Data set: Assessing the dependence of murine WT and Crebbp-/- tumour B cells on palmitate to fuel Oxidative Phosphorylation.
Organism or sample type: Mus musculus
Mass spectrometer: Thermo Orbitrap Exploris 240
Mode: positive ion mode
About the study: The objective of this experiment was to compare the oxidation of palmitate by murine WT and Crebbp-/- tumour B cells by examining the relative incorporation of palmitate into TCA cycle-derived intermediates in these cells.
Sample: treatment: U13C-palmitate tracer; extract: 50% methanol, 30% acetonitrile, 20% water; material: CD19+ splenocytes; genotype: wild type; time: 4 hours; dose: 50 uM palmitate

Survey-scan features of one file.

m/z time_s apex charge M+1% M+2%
98.071 1178 4.9e5 - - -
176.092 1179 9.4e4 - - -
276.108 1179 7.1e4 - - -
329.280 1180 9.6e4 1 27 -
125.082 1181 7.2e4 - - -
103.087 1183 6.6e5 - - -
98.071 1183 5.7e5 - - -
124.087 1183 1.8e5 - - -
122.071 1183 9.6e4 - - -
172.072 1183 8.4e4 - - -
110.071 1183 8.3e4 - - -
103.087 1187 6.0e5 - - -
101.071 1187 2.1e5 - - -
126.103 1187 1.5e5 - - -
194.085 1188 6.2e5 - - -
195.123 1189 5.3e4 - - -
85.076 1190 3.7e5 - - -
103.087 1190 1.5e5 - - -
194.085 1192 6.1e5 - - -
100.078 1194 5.0e4 - - -
242.284 1197 7.2e4 - - -
85.076 1198 7.1e5 - - -
103.087 1198 3.3e5 - - -
214.253 1199 7.4e4 - - -
212.089 1200 9.9e4 - - -
85.076 1205 5.1e5 - - -
103.087 1205 2.0e5 - - -
195.123 1206 7.2e4 - - -
182.084 1207 8.8e4 - - -
103.087 1209 5.0e5 - - -
119.082 1217 5.4e5 - - -
194.085 1222 6.7e5 - - -
212.089 1222 9.2e4 - - -
215.094 1222 5.4e4 - - -
146.084 1223 5.0e4 - - -
98.071 1224 9.3e5 - - -
124.087 1224 3.7e5 - - -
101.071 1224 3.6e5 - - -
110.071 1224 1.9e5 - - -
122.071 1224 1.7e5 - - -
97.076 1224 9.8e4 - - -
87.055 1224 9.5e4 - - -
140.082 1224 9.5e4 - - -
111.092 1224 4.9e4 - - -
142.098 1224 4.7e4 - - -
103.087 1231 6.2e5 - - -
98.071 1231 4.4e5 - - -
101.071 1231 2.0e5 - - -
124.087 1231 1.5e5 - - -
110.071 1231 1.1e5 - - -
172.072 1231 9.8e4 - - -
125.082 1231 7.2e4 - - -
115.087 1231 5.4e4 - - -
85.076 1238 7.9e5 - - -
103.087 1238 3.9e5 - - -
95.061 1240 9.3e5 - - -
215.094 1240 6.0e4 - - -
137.107 1241 4.9e5 - - -
212.088 1241 1.1e5 - - -
103.087 1242 7.7e5 - - -
194.085 1242 7.4e5 - - -
98.071 1242 3.8e5 - - -
101.071 1242 2.5e5 - - -
124.087 1242 1.7e5 - - -
110.071 1242 1.3e5 - - -
146.084 1244 4.7e4 - - -
195.123 1245 9.9e4 - - -
138.111 1246 4.6e4 - - -
85.076 1248 7.8e5 - - -
103.087 1248 3.1e5 - - -
194.085 1251 7.4e5 - - -
100.078 1252 5.9e4 - - -
95.061 1253 9.1e5 - - -
103.087 1253 5.3e5 - - -
98.071 1253 4.7e5 - - -
124.087 1253 2.2e5 - - -
101.071 1253 1.6e5 - - -
97.076 1253 5.5e4 - - -
151.123 1256 1.9e5 - - -
146.084 1256 4.5e4 - - -
86.080 1256 6.2e4 - - -
194.085 1259 7.7e5 - - -
172.072 1260 5.8e4 - - -
85.076 1263 7.0e5 - - -
103.087 1263 3.0e5 - - -
219.174 1264 1.9e5 - - -
85.076 1267 7.9e5 - - -
98.071 1267 3.7e5 - - -
103.087 1267 3.4e5 - - -
85.076 1271 7.5e5 - - -
194.085 1271 7.5e5 - - -
103.087 1271 4.1e5 - - -
298.347 1272 8.7e4 - - -
85.076 1277 7.5e5 - - -
103.087 1277 3.9e5 - - -
98.071 1277 2.6e5 - - -
124.087 1277 1.4e5 - - -
526.389 1277 5.7e4 - - -
94.065 1280 1.1e5 - - -
100.078 1282 4.7e4 - - -
98.071 1285 4.4e5 - - -
103.087 1288 5.9e5 - - -
124.087 1288 1.2e5 - - -
194.085 1289 7.8e5 - - -
85.076 1291 8.7e5 - - -
212.089 1291 1.4e5 - - -
98.071 1298 5.0e5 - - -
103.087 1298 4.4e5 - - -
124.087 1298 2.5e5 - - -
172.072 1305 6.5e4 - - -
194.085 1306 8.4e5 - - -
98.071 1307 6.6e5 - - -
103.087 1307 4.8e5 - - -
124.087 1307 2.3e5 - - -
103.087 1313 7.5e5 - - -
98.071 1313 6.0e5 - - -
124.087 1313 2.5e5 - - -
101.071 1313 2.3e5 - - -
110.071 1313 1.1e5 - - -
122.071 1313 1.1e5 - - -
194.085 1315 7.7e5 - - -
85.076 1317 8.7e5 - - -
103.087 1317 4.9e5 - - -
194.085 1326 8.2e5 - - -
212.089 1327 1.6e5 - - -
85.076 1330 8.9e5 - - -
103.087 1330 5.2e5 - - -
98.071 1330 4.5e5 - - -
101.071 1330 1.4e5 - - -
124.087 1330 1.4e5 - - -
122.071 1330 6.5e4 - - -
194.085 1335 8.5e5 - - -
195.123 1336 8.2e4 - - -
103.087 1339 6.5e5 - - -
98.071 1339 4.2e5 - - -
124.087 1339 1.9e5 - - -
110.071 1339 8.9e4 - - -
212.089 1341 1.6e5 - - -
85.076 1344 6.7e5 - - -
103.087 1344 5.0e5 - - -
101.071 1344 1.4e5 - - -
215.094 1345 8.3e4 - - -
195.123 1347 8.0e4 - - -
195.123 1351 7.9e4 - - -
215.094 1353 9.0e4 - - -
97.076 1357 6.7e4 - - -
103.087 1358 6.6e5 - - -
98.071 1358 5.0e5 - - -
124.087 1358 2.5e5 - - -
101.071 1358 1.5e5 - - -
212.090 1360 2.5e5 - - -
195.123 1360 7.9e4 - - -
100.074 1360 7.5e4 - - -
215.094 1362 9.4e4 - - -
103.087 1367 7.0e5 - - -
98.071 1367 5.3e5 - - -
124.087 1367 2.1e5 - - -
101.071 1367 1.8e5 - - -
97.076 1367 4.8e4 - - -
215.094 1369 8.6e4 - - -
195.123 1373 7.1e4 - - -
215.094 1375 8.9e4 - - -
